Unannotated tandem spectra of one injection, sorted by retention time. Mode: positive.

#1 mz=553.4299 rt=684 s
{"mz_values": [497.517, 498.522, 499.521, 550.892, 441.426, 441.505, 385.336, 551.881, 442.483, 494.801, 538.559, 235.261, 489.501, 550.559, 358.065, 227.062, 551.829, 490.532, 551.583, 223.264, 285.056, 363.118, 293.362, 507.785, 550.853, 551.311, 193.194, 392.394, 501.327, 139.181, 143.148, 451.067, 145.175, 146.172, 353.077, 147.187], "intensity_values": [100, 43, 13, 12, 11, 9, 8, 8, 7, 6, 6, 5, 5, 5, 5, 5, 5, 5, 5, 5, 5, 5, 5, 5, 5, 5, 5, 5, 5, 4, 4, 4, 4, 4, 4, 4]}

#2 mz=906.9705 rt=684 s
{"mz_values": [227.060, 159.039, 635.175, 363.096, 494.807, 771.225, 703.187, 91.016, 576.584, 904.999, 431.119, 703.221, 591.536, 295.080, 499.144, 887.869, 182.128, 181.133, 228.071, 515.488, 439.394, 441.508, 903.984, 401.425, 136.082, 627.716, 427.136, 460.447, 567.156, 423.068, 431.943, 554.537, 226.923, 338.114, 488.677, 525.158], "intensity_values": [100, 18, 17, 16, 16, 15, 13, 10, 9, 9, 9, 8, 7, 7, 7, 7, 6, 6, 6, 6, 6, 6, 6, 6, 6, 6, 6, 6, 6, 5, 5, 5, 5, 5, 5, 5]}

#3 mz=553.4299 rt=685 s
{"mz_values": [497.516, 498.520, 227.062, 441.429, 499.523, 551.689, 474.124, 247.271, 441.500, 195.209, 348.431, 550.887, 161.203, 407.415, 230.812], "intensity_values": [100, 26, 8, 7, 6, 6, 5, 5, 4, 4, 4, 4, 4, 4, 4]}

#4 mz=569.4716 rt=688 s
{"mz_values": [227.058, 363.102, 431.120, 159.039, 295.077, 281.324, 563.575, 566.857, 228.066, 345.299, 148.123, 360.435, 520.846, 567.694, 557.565, 533.581, 567.879, 91.019, 364.117, 457.053, 181.184, 215.098, 367.083, 432.128, 365.049, 488.598, 557.969, 171.193, 369.973, 499.138, 389.072, 433.198, 537.682, 566.903, 381.239, 452.383], "intensity_values": [100, 81, 58, 55, 43, 14, 14, 14, 13, 13, 12, 12, 12, 12, 12, 12, 12, 12, 12, 12, 11, 11, 11, 11, 11, 11, 11, 10, 10, 10, 10, 10, 10, 10, 10, 10]}

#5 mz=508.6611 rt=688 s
{"mz_values": [441.508, 442.514, 227.060, 490.038, 506.549, 352.998, 439.365, 338.169, 492.788, 443.521, 505.065, 465.760, 493.786, 492.920, 312.253, 506.758, 467.097, 159.043, 444.089, 505.758, 453.994, 506.817, 473.790, 505.775], "intensity_values": [100, 62, 60, 57, 57, 50, 48, 46, 46, 44, 40, 39, 39, 37, 36, 36, 36, 35, 35, 35, 34, 34, 33, 22]}

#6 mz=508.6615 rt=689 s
{"mz_values": [441.505, 439.354, 465.747, 472.028, 505.508, 371.340, 203.083, 454.020, 505.549, 229.079, 351.955, 440.358, 468.014, 359.963, 362.752, 443.506, 176.112, 491.754, 307.078, 333.935, 470.036, 506.767, 356.034, 441.362, 442.518, 490.823, 504.954, 506.693], "intensity_values": [100, 63, 53, 51, 50, 46, 42, 42, 42, 41, 40, 40, 40, 39, 39, 39, 38, 38, 37, 37, 37, 35, 34, 34, 34, 33, 33, 33]}

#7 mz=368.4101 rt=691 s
{"mz_values": [227.059, 159.042, 301.311, 235.243, 144.169, 254.006, 144.131, 261.874, 173.153, 184.979, 293.347, 366.310, 57.934, 252.993, 175.115, 281.307, 368.409], "intensity_values": [100, 71, 63, 41, 40, 35, 34, 34, 30, 30, 30, 30, 29, 29, 28, 27, 20]}

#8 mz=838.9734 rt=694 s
{"mz_values": [227.059, 567.161, 703.195, 159.039, 363.096, 431.119, 635.170, 704.203, 499.142, 499.594, 243.034, 228.072, 244.059, 636.177, 227.148, 236.236, 229.115, 452.027, 261.233, 522.842, 269.150, 406.430, 442.512, 569.660, 266.085, 364.100, 296.084, 352.960, 543.982, 677.745, 432.464, 634.929, 75.005, 431.016, 619.428, 771.214], "intensity_values": [100, 39, 33, 28, 20, 15, 15, 14, 11, 9, 9, 8, 8, 8, 7, 7, 7, 7, 7, 7, 7, 7, 7, 7, 6, 6, 6, 6, 6, 6, 6, 6, 6, 6, 6, 6]}

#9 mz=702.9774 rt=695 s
{"mz_values": [227.059, 431.120, 159.039, 363.101, 499.144, 569.652, 433.127, 432.116, 568.192, 635.149, 567.169, 251.208, 253.001, 295.082, 130.047, 194.178, 494.796, 662.261, 670.308, 363.161, 457.074, 228.067, 229.064, 670.788, 421.015, 436.997, 641.891, 171.879, 256.088, 635.105, 67.030, 186.931, 345.336, 489.060, 700.797, 441.508], "intensity_values": [100, 52, 33, 23, 12, 11, 10, 10, 9, 8, 8, 7, 7, 7, 7, 7, 7, 7, 6, 6, 6, 6, 6, 6, 5, 5, 5, 5, 5, 5, 5, 5, 5, 5, 5, 5]}

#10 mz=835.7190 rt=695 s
{"mz_values": [227.060, 567.156, 635.174, 431.119, 499.148, 703.199, 159.039, 771.209, 363.098, 554.513, 432.114, 96.973, 568.160, 219.031, 484.391, 101.037, 527.624, 696.107, 677.192, 792.916, 585.743, 228.260, 415.409, 705.219, 327.033, 522.492, 801.201, 295.070, 704.200, 122.923, 526.500, 789.957, 569.155, 285.954, 649.682, 834.000], "intensity_values": [100, 22, 20, 17, 13, 13, 13, 13, 11, 11, 9, 8, 8, 7, 7, 7, 7, 7, 7, 7, 6, 6, 6, 6, 6, 6, 6, 6, 6, 6, 6, 6, 6, 5, 5, 5]}

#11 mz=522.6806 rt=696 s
{"mz_values": [520.822, 389.031, 227.058, 331.006, 321.017, 447.321, 521.086, 481.124, 252.998, 331.031, 159.035, 363.363, 395.298, 413.173, 489.563, 520.124, 520.569, 245.901, 253.261, 287.124, 348.423, 349.366, 381.974, 184.975, 457.547, 519.697, 401.748, 520.655], "intensity_values": [100, 55, 50, 38, 37, 25, 23, 23, 22, 22, 22, 21, 21, 21, 21, 21, 21, 19, 19, 19, 19, 19, 19, 18, 18, 18, 18, 18]}

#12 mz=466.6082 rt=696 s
{"mz_values": [433.666, 357.320, 167.115, 172.200, 259.082, 446.105, 464.702, 297.700, 377.694, 425.192, 464.532, 364.164, 423.515, 425.665, 436.149, 227.055, 276.298, 411.422, 193.842, 268.041, 284.942, 464.743], "intensity_values": [100, 89, 85, 83, 83, 82, 80, 76, 76, 74, 72, 69, 69, 69, 69, 67, 67, 67, 65, 65, 65, 59]}

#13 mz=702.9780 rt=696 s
{"mz_values": [431.122, 227.059, 159.038, 363.100, 499.142, 295.080, 567.164, 433.119, 635.189, 569.650, 432.118, 700.318, 568.171, 228.063, 183.229, 285.066, 568.143, 88.024, 315.310, 159.004, 237.290, 637.823, 669.773, 699.313, 303.374, 636.782, 443.485, 501.203, 229.061, 438.396, 343.387, 439.052, 672.713, 138.895, 501.131], "intensity_values": [100, 95, 81, 48, 26, 20, 20, 19, 18, 18, 16, 15, 12, 12, 11, 10, 10, 9, 9, 8, 8, 8, 8, 8, 8, 8, 7, 7, 7, 7, 7, 7, 7, 7, 7]}

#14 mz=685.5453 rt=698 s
{"mz_values": [227.058, 159.040, 617.811, 480.405, 157.025, 543.186, 214.249, 683.740, 413.093, 201.043, 635.200, 499.156, 475.213, 264.235, 437.257, 495.254, 557.172, 619.821, 351.373, 357.422, 547.813, 682.946, 567.160, 575.100, 543.599, 576.079, 304.962, 551.262, 618.804, 217.027, 429.288, 443.046, 571.149, 263.256, 431.118, 295.077], "intensity_values": [100, 91, 77, 53, 52, 47, 44, 42, 42, 41, 41, 40, 39, 37, 37, 37, 36, 36, 35, 35, 35, 35, 34, 34, 33, 33, 32, 32, 32, 31, 30, 30, 27, 27, 27, 26]}

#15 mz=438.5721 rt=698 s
{"mz_values": [301.364, 366.764, 371.346, 223.899, 321.028, 159.039, 369.162, 216.028, 315.304], "intensity_values": [100, 85, 76, 68, 68, 66, 63, 59, 59]}

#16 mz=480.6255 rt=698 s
{"mz_values": [441.513, 442.505, 252.995, 108.018, 443.515, 451.255, 229.236, 477.525, 170.089, 227.056, 431.477, 301.056, 461.564, 473.362, 344.005, 369.813, 439.186, 343.296, 478.722, 343.743, 441.413, 321.018, 455.005], "intensity_values": [100, 72, 33, 32, 30, 30, 30, 30, 29, 28, 28, 27, 27, 27, 26, 26, 26, 25, 25, 24, 24, 24, 24]}

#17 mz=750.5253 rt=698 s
{"mz_values": [709.721, 710.724, 711.722, 227.058, 693.683, 363.103, 748.203, 712.727, 713.717, 522.808, 448.109, 747.214, 695.683, 744.283, 336.375, 468.054, 694.797, 367.096, 489.075, 320.315, 507.611, 653.642, 707.729, 243.038, 377.351, 655.059, 680.799, 327.038, 636.729, 654.631, 734.981, 207.192, 209.232, 432.520, 618.814, 379.082], "intensity_values": [100, 84, 71, 26, 15, 14, 12, 11, 10, 9, 8, 8, 8, 7, 7, 7, 7, 7, 7, 6, 6, 6, 6, 6, 6, 6, 6, 6, 6, 6, 6, 6, 6, 6, 6, 6]}

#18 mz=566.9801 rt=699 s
{"mz_values": [363.101, 227.059, 431.120, 159.039, 295.081, 228.062, 564.646, 364.110, 432.135, 159.069, 564.571, 499.139, 530.317, 158.891, 235.255, 226.984, 121.155, 229.065, 329.071, 353.065, 365.114, 259.031, 335.389, 431.021, 105.130, 135.112, 321.021, 91.017, 366.847, 479.070, 564.859, 457.469, 511.812], "intensity_values": [100, 94, 63, 36, 18, 10, 8, 7, 6, 5, 5, 5, 5, 5, 5, 5, 5, 5, 5, 5, 5, 4, 4, 4, 4, 4, 4, 4, 4, 4, 4, 4, 4]}

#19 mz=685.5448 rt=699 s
{"mz_values": [617.809, 618.813, 219.279, 227.059, 228.065, 159.039, 457.488, 635.201, 679.230, 448.123, 603.617, 450.489, 640.795, 227.290, 454.232, 567.188, 639.176, 262.871, 214.267, 301.353, 494.974, 619.816, 315.342, 357.885, 176.033, 423.053, 622.426, 684.028, 244.054, 297.337, 426.236, 526.601, 683.753, 265.006, 566.088, 603.759], "intensity_values": [100, 51, 38, 32, 22, 21, 21, 21, 21, 21, 21, 20, 20, 20, 20, 20, 20, 19, 19, 19, 19, 19, 18, 18, 18, 18, 18, 18, 17, 17, 17, 17, 17, 17, 17, 17]}

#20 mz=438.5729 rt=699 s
{"mz_values": [280.197, 405.271, 312.992, 369.345, 200.101, 306.050, 435.858, 267.881, 267.165, 301.304, 371.340], "intensity_values": [100, 76, 75, 75, 71, 71, 66, 64, 63, 63, 49]}

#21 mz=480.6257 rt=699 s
{"mz_values": [441.506, 133.151, 315.314, 343.340, 252.988, 442.362, 443.510, 477.710, 478.762, 278.264, 463.966, 126.116, 478.042, 442.495], "intensity_values": [100, 37, 33, 32, 31, 29, 29, 29, 29, 28, 28, 27, 25, 24]}

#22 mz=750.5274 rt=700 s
{"mz_values": [709.720, 710.721, 711.720, 712.726, 227.059, 159.038, 748.212, 747.200, 363.098, 357.369, 693.679, 431.116, 713.738, 278.310, 235.252, 578.877, 625.176, 709.906, 312.077, 508.831, 499.133, 653.625, 655.635, 195.159, 435.110, 617.824, 711.605, 306.277, 539.063, 712.090, 496.822, 252.995, 396.169, 706.653, 711.562], "intensity_values": [100, 50, 40, 19, 11, 11, 9, 7, 7, 6, 6, 6, 6, 5, 5, 5, 5, 5, 5, 5, 5, 5, 5, 5, 5, 4, 4, 4, 4, 4, 4, 4, 4, 4, 4]}

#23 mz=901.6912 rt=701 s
{"mz_values": [227.004, 771.039, 363.012, 431.020, 499.014, 591.405, 617.654, 218.966, 608.404, 635.028, 625.407, 898.883, 429.055, 869.212, 669.045, 798.070, 294.037, 295.008, 326.955, 369.382, 132.105, 663.475, 422.983, 567.571, 771.151, 352.976, 249.212, 732.990, 886.770, 159.001, 455.421, 763.024, 897.855, 226.962, 478.888, 567.020], "intensity_values": [100, 50, 46, 44, 42, 29, 29, 25, 25, 25, 24, 23, 21, 21, 20, 20, 19, 19, 19, 19, 18, 18, 18, 18, 18, 17, 17, 17, 17, 16, 16, 16, 16, 16, 16, 16]}

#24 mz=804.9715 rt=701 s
{"mz_values": [227.004, 431.019, 635.022, 499.017, 146.151, 363.014, 147.161, 721.048, 637.043, 463.215, 771.044, 735.066, 761.958, 500.026, 158.994, 242.976, 284.984, 748.582, 703.158, 361.311, 378.977, 703.094, 297.220, 388.947, 432.026, 385.328, 473.026, 711.554, 207.991, 620.167, 642.276, 709.547, 718.879, 760.969, 567.021, 439.254], "intensity_values": [100, 31, 27, 23, 21, 20, 14, 13, 12, 11, 11, 10, 10, 10, 10, 10, 10, 10, 9, 9, 9, 9, 9, 9, 9, 9, 9, 9, 8, 8, 8, 8, 8, 8, 8, 8]}

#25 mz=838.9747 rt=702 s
{"mz_values": [227.005, 567.029, 703.033, 159.000, 431.025, 363.015, 635.035, 704.029, 499.019, 432.023, 228.014, 771.041, 292.065, 704.085, 268.330, 356.310, 310.998, 235.877, 324.244, 500.037, 362.943, 371.295, 585.599, 263.193, 277.024, 522.728, 526.453, 568.022, 295.200, 521.373, 283.281, 366.131, 445.379, 801.513, 161.172, 295.009], "intensity_values": [100, 26, 23, 22, 19, 18, 18, 11, 9, 8, 8, 8, 7, 6, 6, 6, 5, 5, 5, 5, 5, 5, 5, 5, 5, 5, 5, 5, 5, 5, 5, 5, 5, 5, 5, 5]}

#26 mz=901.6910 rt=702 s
{"mz_values": [227.006, 771.034, 363.019, 851.715, 883.747, 635.029, 494.688, 499.017, 607.384, 703.061, 591.401, 431.021, 504.329, 884.753, 453.450, 364.017, 164.993, 241.227, 244.003, 592.398, 545.387, 628.396, 796.421, 898.881, 269.025, 606.490, 627.274, 804.469, 853.216, 482.664, 662.489, 814.749, 823.706, 870.751, 897.795, 547.380], "intensity_values": [100, 19, 17, 16, 15, 13, 13, 12, 12, 12, 11, 11, 11, 10, 9, 8, 8, 7, 7, 7, 7, 7, 7, 7, 7, 7, 7, 7, 7, 7, 7, 7, 7, 7, 7, 7]}

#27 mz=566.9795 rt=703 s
{"mz_values": [227.060, 363.103, 431.122, 159.040, 499.146, 295.081, 364.108, 228.065, 324.065, 292.810, 497.517, 124.123, 502.744, 231.039, 367.082, 107.963, 564.879, 103.114, 244.992, 365.101, 363.213, 226.919, 227.018, 146.190, 564.580, 259.847, 432.130, 520.843, 533.106, 127.053, 461.506, 535.089, 398.966, 520.904, 532.633, 279.252], "intensity_values": [100, 76, 70, 50, 22, 14, 14, 10, 7, 7, 7, 6, 6, 6, 6, 6, 6, 6, 6, 6, 6, 6, 6, 5, 5, 5, 5, 5, 5, 5, 5, 5, 5, 5, 5, 5]}

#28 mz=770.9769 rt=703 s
{"mz_values": [227.060, 499.139, 363.105, 567.161, 431.127, 635.183, 159.040, 295.092, 473.314, 501.139, 514.169, 568.177, 727.827, 606.877, 461.527, 361.027, 435.511, 195.196, 124.854, 452.212, 525.590, 444.015, 666.154, 691.094, 493.012, 108.128, 432.122, 491.757, 667.805, 123.132, 364.101, 478.501, 539.487, 569.171, 683.245, 571.651], "intensity_values": [100, 52, 34, 32, 30, 24, 18, 13, 12, 12, 11, 10, 10, 10, 10, 9, 9, 8, 8, 8, 8, 8, 8, 8, 8, 8, 7, 7, 7, 7, 7, 7, 7, 7, 7, 6]}

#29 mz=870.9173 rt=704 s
{"mz_values": [227.059, 567.165, 431.126, 499.145, 363.107, 830.689, 869.163, 868.985, 703.229, 867.984, 441.524, 432.131, 771.225, 566.209, 351.274, 807.994, 465.444, 832.699, 228.066, 379.085, 48.988, 327.025, 494.821, 517.501, 593.562, 669.303, 244.216, 277.263, 599.440, 501.147, 733.009, 159.042, 592.550, 830.731, 217.019, 243.042], "intensity_values": [100, 40, 37, 28, 19, 15, 15, 15, 14, 13, 12, 12, 12, 11, 11, 10, 10, 10, 10, 10, 9, 9, 9, 9, 9, 9, 9, 9, 9, 9, 9, 9, 9, 9, 8, 8]}

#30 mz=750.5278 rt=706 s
{"mz_values": [709.723, 711.725, 710.726, 712.724, 713.731, 693.678], "intensity_values": [100, 60, 50, 23, 6, 5]}

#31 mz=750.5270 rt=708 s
{"mz_values": [709.552, 711.552, 710.555, 712.556], "intensity_values": [100, 55, 46, 21]}

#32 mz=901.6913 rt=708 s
{"mz_values": [227.005, 635.022, 431.014, 898.926, 771.038, 883.744, 422.992, 499.021, 363.012, 295.005, 625.411, 454.946, 521.369, 425.005, 852.034, 227.031, 834.014, 465.338, 897.936, 288.054, 607.656, 471.193, 591.404, 695.642, 830.941, 216.980, 221.134, 538.371, 575.405, 613.228, 159.000, 795.813, 856.462, 356.362, 489.164, 557.366], "intensity_values": [100, 49, 44, 38, 32, 29, 27, 26, 24, 22, 21, 19, 18, 18, 18, 17, 17, 17, 17, 17, 16, 16, 16, 16, 16, 15, 15, 15, 15, 15, 14, 14, 14, 14, 14, 14]}

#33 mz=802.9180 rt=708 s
{"mz_values": [227.003, 295.011, 431.017, 567.026, 363.010, 635.030, 159.001, 703.030, 297.863, 499.024, 93.957, 299.235, 736.407, 552.227, 284.974, 470.455, 668.014, 649.046, 146.152, 353.358, 699.501, 704.049, 160.002, 522.721, 545.479, 228.007, 427.417, 432.005, 236.939, 247.061, 709.538, 274.234, 297.008, 336.881, 352.973, 674.645], "intensity_values": [100, 20, 20, 20, 18, 15, 14, 14, 12, 12, 11, 10, 10, 10, 9, 9, 9, 8, 8, 8, 8, 8, 8, 8, 8, 7, 7, 7, 7, 7, 7, 7, 7, 7, 7, 7]}

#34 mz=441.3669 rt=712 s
{"mz_values": [438.712, 439.717, 371.340, 159.039, 362.867, 374.310, 189.108, 308.246, 346.683, 404.831, 315.302, 439.413, 373.409, 227.287, 438.469], "intensity_values": [100, 42, 17, 17, 11, 10, 9, 9, 9, 9, 9, 9, 8, 8, 8]}

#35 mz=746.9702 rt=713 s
{"mz_values": [709.723, 710.727, 711.724, 653.642], "intensity_values": [100, 32, 17, 4]}

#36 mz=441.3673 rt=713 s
{"mz_values": [438.709, 439.718, 235.246, 315.313, 412.441, 403.418, 277.315, 372.348, 227.056], "intensity_values": [100, 73, 18, 18, 16, 16, 15, 13, 13]}

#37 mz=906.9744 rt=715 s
{"mz_values": [227.059, 903.995, 771.230, 905.010, 635.185, 363.100, 431.120, 499.142, 703.200, 159.039, 567.163, 625.571, 902.978, 772.214, 581.588, 839.245, 494.803, 635.303, 295.080, 155.157, 228.063, 229.075, 412.349, 540.480, 456.476, 794.136, 366.112, 724.259, 904.254, 619.743, 637.191, 706.957, 805.232, 624.607, 227.104, 569.661], "intensity_values": [100, 28, 24, 22, 22, 21, 18, 18, 17, 13, 12, 11, 9, 8, 8, 8, 7, 7, 7, 7, 6, 6, 6, 6, 6, 6, 6, 6, 6, 6, 6, 6, 6, 6, 6, 6]}

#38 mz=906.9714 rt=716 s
{"mz_values": [227.004, 635.028, 903.779, 703.036, 771.042, 363.011, 431.020, 904.779, 567.021, 885.762, 839.032, 159.000, 295.010, 499.017, 494.688, 886.788, 441.396, 591.383, 92.964, 500.024, 520.699, 826.750, 607.412, 737.271, 904.886, 557.356, 740.420, 473.351, 577.355, 159.999, 319.202, 854.747, 903.562, 507.264, 513.118, 797.492], "intensity_values": [100, 40, 33, 30, 22, 20, 20, 19, 19, 13, 12, 11, 10, 9, 8, 8, 8, 8, 6, 6, 6, 6, 5, 5, 5, 5, 5, 5, 5, 5, 5, 5, 5, 5, 5, 5]}

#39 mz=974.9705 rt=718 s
{"mz_values": [227.004, 363.012, 431.017, 703.031, 771.035, 567.026, 159.002, 704.028, 228.010, 907.046, 295.011, 499.015, 958.449, 336.774, 853.014, 849.518, 495.682, 532.033, 448.008, 315.234, 364.017, 557.176, 635.021, 637.040, 706.318, 970.541, 337.352, 421.420, 437.296, 455.421, 546.966, 107.886, 336.997, 483.408, 503.035, 533.351], "intensity_values": [100, 40, 36, 30, 27, 27, 19, 16, 14, 14, 12, 11, 11, 10, 10, 10, 9, 9, 9, 8, 8, 8, 8, 8, 8, 8, 8, 8, 7, 7, 7, 7, 7, 7, 7, 7]}

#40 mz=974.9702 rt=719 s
{"mz_values": [227.059, 839.244, 703.199, 431.117, 363.098, 295.081, 907.247, 364.103, 499.132, 269.087, 522.847, 840.249, 771.218, 907.760, 853.200, 96.055, 673.336, 160.047, 567.164, 941.227, 800.202, 703.986, 466.754, 777.490, 363.054, 841.229, 652.765, 839.307, 931.577, 973.342, 265.157, 437.400, 569.642, 762.382, 940.360, 948.105], "intensity_values": [100, 31, 24, 22, 21, 21, 19, 18, 17, 17, 17, 16, 16, 14, 13, 12, 12, 12, 12, 11, 11, 10, 10, 10, 10, 10, 10, 10, 10, 10, 9, 9, 9, 9, 9, 9]}

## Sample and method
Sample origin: Cyanobacteria
Instrument: maXis
Preparation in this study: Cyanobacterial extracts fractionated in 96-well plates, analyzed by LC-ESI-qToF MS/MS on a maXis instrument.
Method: LC-ESI-qToF MS/MS, maXis
Study: Cyanobacteria
